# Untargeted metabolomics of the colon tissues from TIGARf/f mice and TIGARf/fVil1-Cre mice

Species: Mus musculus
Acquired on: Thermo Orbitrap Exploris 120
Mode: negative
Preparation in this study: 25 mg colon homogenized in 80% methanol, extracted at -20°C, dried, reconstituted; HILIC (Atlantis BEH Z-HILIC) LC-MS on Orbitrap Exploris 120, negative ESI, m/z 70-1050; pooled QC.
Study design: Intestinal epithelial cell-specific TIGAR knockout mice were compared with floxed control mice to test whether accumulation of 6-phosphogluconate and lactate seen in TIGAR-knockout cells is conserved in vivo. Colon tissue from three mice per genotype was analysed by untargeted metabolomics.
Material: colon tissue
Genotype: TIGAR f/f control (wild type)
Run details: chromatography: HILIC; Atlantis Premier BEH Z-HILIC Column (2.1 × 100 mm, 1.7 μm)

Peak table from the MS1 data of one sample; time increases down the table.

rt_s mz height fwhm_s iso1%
304 134.047 4.3e5 4 -
305 597.191 4.8e5 2 22
305 255.072 3.9e5 4 -
305 179.056 1.6e6 5 -
305 735.231 4.1e5 2 35
305 99.009 4.2e5 1 -
305 445.131 7.9e5 3 17
306 239.115 1.4e6 4 11
306 672.236 5.3e5 4 -
307 141.017 3.0e6 8 -
307 230.997 2.4e6 5 9
307 146.966 1.9e6 4 -
307 143.991 4.0e5 2 -
307 116.929 4.7e5 5 -
308 87.009 8.1e5 3 -
308 101.024 6.1e5 2 -
308 194.906 4.5e5 4 -
308 168.989 9.8e5 4 -
309 350.040 7.1e5 3 -
309 179.056 1.3e6 5 -
309 428.059 4.4e5 4 -
309 134.895 3.3e5 5 -
309 334.072 1.5e6 2 13
309 133.014 1.5e6 3 7
309 143.046 9.5e5 1 -
309 177.034 7.1e5 1 -
309 369.078 6.1e5 2 -
309 216.981 5.5e5 2 -
309 110.985 9.3e5 1 -
309 173.009 3.6e5 1 -
310 200.056 1.6e6 5 10
310 129.019 1.5e6 9 5
310 325.991 6.3e5 4 -
310 679.106 3.8e5 2 -
310 89.024 2.6e6 7 -
310 112.052 1.6e6 4 -
310 168.989 1.1e6 2 -
310 246.044 3.6e5 7 -
310 330.054 3.3e5 5 -
311 160.007 1.8e6 2 -
